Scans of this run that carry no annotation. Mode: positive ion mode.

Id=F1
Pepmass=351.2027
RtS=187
87.0484 (450) 89.0671 (436) 199.1312 (600)
232.1313 (764) 265.1510 (830) 272.0790 (422)
278.9091 (694) 295.9966 (525) 305.1147 (483)
307.1236 (446) 311.1684 (624) 330.8731 (525)
331.2143 (413) 349.1874 (999)

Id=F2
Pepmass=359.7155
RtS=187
89.0598 (537) 133.0876 (489) 177.1135 (805)
180.1120 (601) 199.1814 (795) 223.0588 (542)
227.1775 (999) 248.0992 (500) 256.9729 (559)
268.9490 (580) 271.9246 (800) 305.0212 (591)
319.1922 (585) 331.8967 (559)

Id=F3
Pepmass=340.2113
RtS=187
89.0650 (240) 124.0778 (353) 133.0891 (999)
178.1202 (160) 201.1096 (153) 207.0508 (168)
211.0954 (155) 233.8945 (185) 259.0325 (203)
260.9131 (273) 266.0869 (138) 275.1504 (148)
285.1010 (165) 304.0116 (145)

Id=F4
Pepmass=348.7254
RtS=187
116.1071 (603) 131.0673 (693) 163.1127 (621)
173.9943 (810) 192.0725 (963) 251.0754 (756)
259.0851 (882) 260.1142 (837) 274.9603 (675)
318.9585 (810) 332.1567 (639) 332.3790 (621)
347.0738 (999) 347.1669 (621)

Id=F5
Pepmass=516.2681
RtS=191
129.0998 (95) 197.0809 (158) 233.0714 (162)
247.9384 (105) 305.1610 (112) 317.6690 (111)
384.9131 (156) 432.4695 (109) 436.9480 (101)
437.2231 (104) 507.4955 (227) 513.2534 (238)
513.7620 (177) 516.2651 (999)

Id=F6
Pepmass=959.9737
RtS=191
181.0468 (215) 182.1126 (251) 404.7175 (260)
461.0807 (430) 522.9785 (363) 565.9861 (304)
611.3965 (206) 640.7823 (220) 744.8372 (212)
762.1614 (243) 860.7121 (257) 901.8797 (237)
957.1614 (246) 959.9679 (999)

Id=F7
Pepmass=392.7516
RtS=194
89.0609 (747) 133.0853 (999) 149.0285 (173)
166.0897 (422) 177.1115 (786) 195.0176 (175)
199.1302 (166) 209.0373 (169) 233.0682 (168)
239.1539 (214) 259.1084 (183) 283.1810 (218)
327.2005 (209) 384.2431 (463)

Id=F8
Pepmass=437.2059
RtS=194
89.0604 (975) 133.0858 (999) 177.1130 (600)
193.0604 (934) 207.0538 (565) 220.1228 (515)
240.1568 (495) 250.1041 (580) 253.1726 (545)
317.1476 (729) 326.1393 (505) 336.8904 (555)
428.2355 (615) 428.7293 (710)

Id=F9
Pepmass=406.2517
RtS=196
89.0598 (832) 90.0652 (60) 124.0829 (54)
133.0857 (999) 134.0901 (171) 146.0926 (48)
155.1014 (47) 168.1084 (52) 177.1137 (412)
195.1197 (68) 221.1389 (338) 239.1465 (50)
283.1822 (50) 327.2008 (59)

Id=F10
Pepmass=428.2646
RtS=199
89.0599 (510) 102.0679 (58) 133.0868 (999)
134.0909 (68) 155.1006 (65) 164.1066 (65)
175.0982 (85) 177.1118 (515) 199.1269 (95)
221.1402 (169) 239.1496 (50) 243.1560 (75)
265.1656 (60) 283.1734 (79)

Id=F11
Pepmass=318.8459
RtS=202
90.0865 (447) 152.1006 (450) 161.1093 (545)
182.1614 (577) 194.9695 (475) 196.1395 (447)
207.1103 (999) 218.1564 (862) 229.1879 (436)
233.1284 (676) 240.1791 (665) 262.7676 (573)
277.1718 (595) 300.2213 (440)

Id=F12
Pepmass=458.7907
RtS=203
133.0875 (599) 151.0368 (252) 177.1125 (999)
187.0259 (244) 188.1013 (334) 221.1721 (309)
256.1423 (263) 276.1649 (309) 317.7053 (276)
319.8159 (274) 328.1613 (282) 340.8203 (309)
367.3883 (304) 437.2330 (257)

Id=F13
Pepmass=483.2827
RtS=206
89.0591 (533) 133.0835 (999) 188.1006 (316)
254.1440 (382) 306.8113 (301) 352.8172 (353)
428.8505 (429) 452.1537 (342) 454.0683 (295)
458.2101 (316) 464.8727 (440) 466.8710 (295)
467.1815 (319) 483.2772 (385)

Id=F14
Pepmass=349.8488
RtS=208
89.0599 (805) 124.0805 (155) 133.0867 (844)
134.0913 (156) 177.1122 (644) 207.0559 (192)
221.1410 (165) 239.1519 (123) 240.1131 (138)
251.0830 (119) 262.1250 (168) 265.1616 (132)
277.0937 (163) 349.8471 (999)

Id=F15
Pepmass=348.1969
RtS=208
89.0595 (733) 97.0626 (143) 131.0602 (206)
133.0881 (999) 173.0498 (178) 177.1145 (566)
190.0515 (204) 227.1015 (160) 233.0802 (180)
251.0755 (163) 277.0902 (319) 283.1696 (265)
309.9458 (195) 331.2201 (160)

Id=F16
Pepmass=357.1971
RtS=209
89.0600 (999) 133.0866 (812) 146.0686 (590)
152.0575 (342) 174.0700 (400) 175.0957 (291)
177.1088 (455) 196.0838 (443) 233.0679 (625)
251.0860 (241) 262.1281 (336) 271.1291 (544)
277.0975 (612) 328.1553 (273)

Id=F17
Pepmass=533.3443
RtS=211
89.0599 (557) 124.0826 (102) 133.0867 (999)
177.1156 (286) 233.0755 (130) 240.1261 (104)
283.1760 (110) 496.1567 (91) 507.5100 (112)
516.3092 (129) 522.4688 (103) 527.3037 (252)
527.8122 (167) 533.3371 (107)

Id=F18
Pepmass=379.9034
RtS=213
89.0598 (692) 124.0801 (133) 131.0683 (79)
133.0863 (999) 134.0897 (81) 144.0769 (71)
155.1001 (104) 177.1120 (516) 178.1149 (74)
199.1266 (89) 221.1400 (160) 239.1460 (82)
283.1748 (205) 327.2033 (86)

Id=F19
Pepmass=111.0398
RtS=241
79.0193 (999) 87.0073 (875) 98.9741 (365)
99.9690 (241) 100.0782 (131)

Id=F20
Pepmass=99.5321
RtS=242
88.0276 (952) 88.0516 (188) 97.0287 (999)

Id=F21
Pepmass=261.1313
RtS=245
119.0070 (46) 207.0588 (79) 214.2121 (21)
218.9394 (49) 237.9485 (51) 261.1276 (999)

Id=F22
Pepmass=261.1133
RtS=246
164.1323 (17) 194.1023 (7) 235.0460 (13)
235.0849 (14) 236.9470 (10) 242.9828 (12)
244.0645 (16) 246.9505 (11) 253.1069 (18)
261.1112 (999)

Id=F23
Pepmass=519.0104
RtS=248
103.0738 (261) 133.0842 (406) 146.0948 (251)
184.0537 (300) 207.0557 (258) 233.0700 (332)
237.1696 (288) 307.3705 (413) 347.1409 (268)
498.9923 (314) 500.5850 (268) 507.4977 (999)
516.5258 (311) 517.3094 (418)

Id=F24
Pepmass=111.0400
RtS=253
86.9998 (377) 91.0272 (999) 97.0318 (866)
100.0330 (425)

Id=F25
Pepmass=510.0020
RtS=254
89.0601 (911) 89.0885 (164) 102.0684 (148)
133.0877 (999) 155.0958 (204) 177.1144 (305)
189.0503 (205) 253.0701 (133) 283.1743 (276)
371.2246 (217) 395.4794 (186) 404.4974 (144)
498.4911 (449) 507.5027 (773)

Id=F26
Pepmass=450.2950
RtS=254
89.0592 (442) 103.0760 (999) 133.0880 (593)
147.1035 (498) 171.1219 (213) 177.1149 (326)
189.0588 (207) 209.1382 (209) 233.0769 (191)
297.1920 (220) 336.1615 (191) 369.8651 (213)
448.1914 (408) 448.6823 (310)

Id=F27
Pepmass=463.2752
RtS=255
89.0614 (124) 115.0781 (91) 117.0941 (94)
133.0845 (179) 147.1008 (87) 165.1053 (137)
202.1204 (114) 319.8832 (90) 333.1208 (99)
368.1430 (114) 446.8473 (103) 456.2813 (97)
460.7875 (144) 463.2704 (999)

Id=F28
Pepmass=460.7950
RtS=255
102.0704 (347) 103.0754 (767) 104.0778 (502)
117.0890 (714) 131.1078 (370) 133.0853 (999)
147.1015 (569) 161.1212 (485) 202.1161 (280)
219.1259 (275) 298.2007 (310) 299.9441 (280)
332.3994 (322) 423.4825 (337)

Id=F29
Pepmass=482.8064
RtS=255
89.0596 (794) 103.0763 (572) 117.0909 (354)
124.0813 (177) 133.0869 (999) 147.1022 (444)
161.1193 (216) 177.1144 (525) 195.1112 (134)
265.1650 (133) 277.0946 (119) 283.1735 (273)
462.2462 (124) 482.8115 (275)

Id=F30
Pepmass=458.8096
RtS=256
98.9777 (573) 133.0836 (585) 133.0953 (544)
177.1128 (532) 178.0812 (609) 210.1150 (550)
221.1384 (680) 224.1374 (526) 327.9212 (851)
329.0263 (502) 353.3749 (999) 361.2009 (491)
378.2178 (650) 420.3380 (662)

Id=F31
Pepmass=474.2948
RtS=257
103.0766 (999) 133.0925 (643) 151.0854 (382)
162.1140 (496) 178.1193 (397) 239.1356 (382)
241.1479 (437) 243.1417 (338) 265.1667 (665)
327.1921 (382) 374.8536 (327) 390.2146 (360)
411.8882 (330) 472.1973 (543)

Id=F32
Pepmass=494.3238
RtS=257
89.0603 (918) 89.0837 (130) 103.0760 (743)
133.0859 (520) 147.1046 (471) 162.1049 (141)
175.1003 (178) 177.1135 (999) 221.1389 (321)
277.0943 (144) 283.1789 (163) 393.2163 (205)
492.2875 (131) 492.7682 (138)

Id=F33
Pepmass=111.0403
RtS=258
79.0200 (643) 87.0047 (839) 91.0300 (999)
97.0292 (818) 99.9803 (168) 111.0422 (789)

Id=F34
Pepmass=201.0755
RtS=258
156.9756 (105) 177.9807 (126) 201.0736 (999)

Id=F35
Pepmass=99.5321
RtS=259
83.0534 (403) 88.0245 (999) 97.0283 (753)

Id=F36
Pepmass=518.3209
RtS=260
89.0605 (372) 103.0763 (752) 133.0850 (576)
134.0919 (274) 140.0954 (289) 147.1028 (357)
177.1115 (599) 233.0667 (264) 389.3972 (272)
454.8032 (279) 480.4956 (292) 498.4974 (999)
507.5068 (617) 508.0150 (322)

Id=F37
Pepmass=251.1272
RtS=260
85.0999 (44) 158.0417 (37) 198.9308 (109)
200.8572 (10) 228.9529 (40) 232.9214 (77)
232.9582 (36) 234.9550 (438) 235.0970 (114)
249.1516 (42) 251.1259 (999)

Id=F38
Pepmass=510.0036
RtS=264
246.7715 (371) 251.0883 (298) 387.2188 (463)
427.3401 (382) 430.1512 (400) 465.8730 (284)
468.9772 (400) 480.4922 (327) 498.4895 (527)
498.5754 (290) 498.9842 (530) 499.5031 (290)
507.4990 (999) 508.0006 (449)

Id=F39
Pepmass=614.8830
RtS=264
103.0761 (574) 124.0834 (289) 147.1014 (724)
169.1147 (275) 246.1450 (382) 272.1722 (267)
378.0853 (321) 381.2498 (270) 384.8603 (297)
400.1648 (289) 565.1774 (262) 595.3287 (272)
612.4031 (335) 614.8906 (999)

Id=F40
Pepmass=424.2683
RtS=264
89.0620 (520) 103.0757 (999) 117.0920 (419)
129.0869 (315) 133.0872 (937) 147.1028 (675)
149.0974 (283) 189.0462 (401) 213.8823 (285)
223.1467 (333) 241.1121 (366) 299.2017 (360)
361.3306 (348) 421.2857 (336)

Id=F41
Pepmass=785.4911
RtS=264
168.1129 (46) 252.1416 (49) 349.1087 (45)
453.2392 (45) 466.2482 (56) 474.1053 (47)
494.4393 (57) 508.5971 (46) 571.7305 (49)
620.4028 (39) 627.5776 (42) 636.5207 (49)
709.5800 (43) 785.4851 (999)

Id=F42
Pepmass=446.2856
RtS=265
89.0595 (326) 103.0749 (999) 117.0911 (629)
133.0864 (680) 147.1008 (650) 158.0938 (280)
161.1177 (199) 162.1078 (168) 177.1143 (435)
224.1121 (224) 224.1338 (305) 283.1805 (232)
333.1865 (182) 398.6779 (180)

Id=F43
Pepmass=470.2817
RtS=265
103.0768 (284) 117.0956 (208) 133.0882 (91)
147.1039 (214) 151.0824 (80) 160.1080 (85)
177.1137 (130) 253.1649 (88) 297.1929 (126)
448.9368 (74) 467.2702 (171) 467.7789 (234)
468.2698 (80) 470.2761 (999)

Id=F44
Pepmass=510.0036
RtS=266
103.0746 (378) 119.0147 (151) 145.0491 (141)
249.9302 (151) 310.3706 (155) 334.7979 (164)
399.1614 (145) 408.7347 (161) 411.4254 (147)
498.4877 (497) 499.5082 (375) 503.1651 (188)
507.4993 (999) 508.0107 (143)

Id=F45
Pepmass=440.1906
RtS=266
161.1137 (196) 163.1491 (150) 165.1019 (119)
193.1369 (152) 213.0056 (120) 232.9933 (285)
233.9805 (123) 287.0351 (152) 288.9900 (133)
305.0149 (139) 378.6932 (120) 413.6671 (124)
418.9538 (140) 440.1867 (999)

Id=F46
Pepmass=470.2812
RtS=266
89.0656 (121) 103.0758 (513) 117.0928 (102)
131.1064 (74) 133.0894 (75) 147.1013 (239)
177.1118 (126) 192.1323 (69) 209.1336 (96)
467.2801 (90) 467.7611 (134) 468.2705 (84)
468.3019 (99) 470.2761 (999)

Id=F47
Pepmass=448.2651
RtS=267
87.0452 (151) 103.0788 (315) 133.0867 (163)
158.0942 (149) 165.0551 (129) 175.0970 (168)
182.0984 (141) 205.1407 (119) 304.1783 (135)
350.8618 (171) 405.8568 (124) 413.2794 (128)
432.8712 (125) 448.2659 (999)

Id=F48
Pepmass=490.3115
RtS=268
89.0601 (188) 103.0754 (611) 117.0933 (370)
133.0860 (646) 134.0887 (199) 147.1025 (999)
148.1025 (153) 161.1172 (126) 175.0968 (141)
177.1103 (279) 205.1454 (153) 283.1802 (226)
309.1908 (190) 490.3170 (142)

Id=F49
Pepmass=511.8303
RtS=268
103.0768 (999) 117.0902 (133) 133.0872 (219)
147.1021 (225) 148.1041 (75) 161.1292 (67)
177.1136 (93) 323.2107 (88) 341.2187 (108)
446.5143 (73) 507.5050 (142) 508.0113 (75)
509.3109 (79) 511.8246 (356)

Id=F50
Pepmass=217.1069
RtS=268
176.0861 (94) 185.9407 (95) 192.9474 (125)
197.9861 (42) 200.0878 (101) 207.0344 (55)
208.2387 (36) 215.0204 (54) 217.1060 (999)

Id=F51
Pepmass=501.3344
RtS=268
103.0754 (999) 117.0905 (493) 133.0851 (727)
147.1004 (355) 148.1064 (240) 151.0820 (173)
175.1334 (161) 177.1117 (285) 191.1278 (211)
202.1190 (200) 209.1301 (199) 411.2617 (164)
451.2487 (188) 499.3004 (227)

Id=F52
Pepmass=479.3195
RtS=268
89.0581 (146) 103.0752 (999) 133.0843 (146)
147.1048 (378) 173.1018 (168) 177.1110 (553)
184.1233 (144) 191.1264 (124) 209.1408 (216)
210.1406 (144) 221.1459 (258) 265.1680 (160)
419.1840 (180) 435.0440 (147)

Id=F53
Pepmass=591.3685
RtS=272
89.0583 (492) 103.0751 (999) 117.0898 (568)
133.0851 (579) 147.1014 (804) 173.1176 (171)
177.1097 (515) 191.1353 (259) 219.1217 (214)
221.1414 (180) 253.1726 (305) 301.1664 (165)
337.2298 (159) 554.4970 (154)

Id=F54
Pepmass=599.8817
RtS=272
89.0576 (185) 103.0753 (999) 117.0926 (624)
133.0901 (175) 147.1002 (505) 161.1141 (293)
177.1113 (492) 191.1304 (215) 221.1426 (226)
290.1752 (227) 371.2241 (168) 535.2977 (192)
597.4086 (238) 599.8743 (636)

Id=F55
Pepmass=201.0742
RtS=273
164.9697 (61) 201.0735 (999)

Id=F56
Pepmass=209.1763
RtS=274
97.0759 (398) 97.9908 (334) 99.1187 (235)
112.0802 (363) 128.1183 (395) 144.1035 (999)
145.0142 (252) 146.1165 (700) 158.0965 (508)
188.1394 (210) 190.1058 (715) 191.9372 (352)
193.1044 (281) 209.1759 (267)

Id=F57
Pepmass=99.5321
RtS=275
79.0175 (292) 82.0157 (203) 88.0244 (999)
91.0254 (294)

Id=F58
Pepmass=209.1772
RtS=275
85.1008 (999) 128.1076 (395) 144.1053 (524)
158.1040 (404) 172.0533 (440) 177.0660 (262)
186.0370 (488) 190.1142 (373) 191.0996 (440)
199.0105 (249) 203.1567 (519)

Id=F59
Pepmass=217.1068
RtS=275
157.0871 (66) 160.9915 (63) 175.9781 (18)
181.9828 (50) 201.1454 (77) 207.0788 (15)
210.9677 (58) 217.1051 (999)

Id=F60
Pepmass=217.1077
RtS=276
106.0160 (109) 171.9146 (49) 199.1189 (130)
200.9273 (62) 217.1066 (999)

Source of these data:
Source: Homo sapiens
Instrument: maXis
Study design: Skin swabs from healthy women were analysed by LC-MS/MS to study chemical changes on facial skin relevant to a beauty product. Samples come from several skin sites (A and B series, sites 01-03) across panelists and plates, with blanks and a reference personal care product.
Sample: clinical group: healthy; extract: ethanol-water 1:1; material: facial skin swab; method: C18 reverse phase, ESI positive, maXis
Dataset: Shiseido skin samples
MassIVE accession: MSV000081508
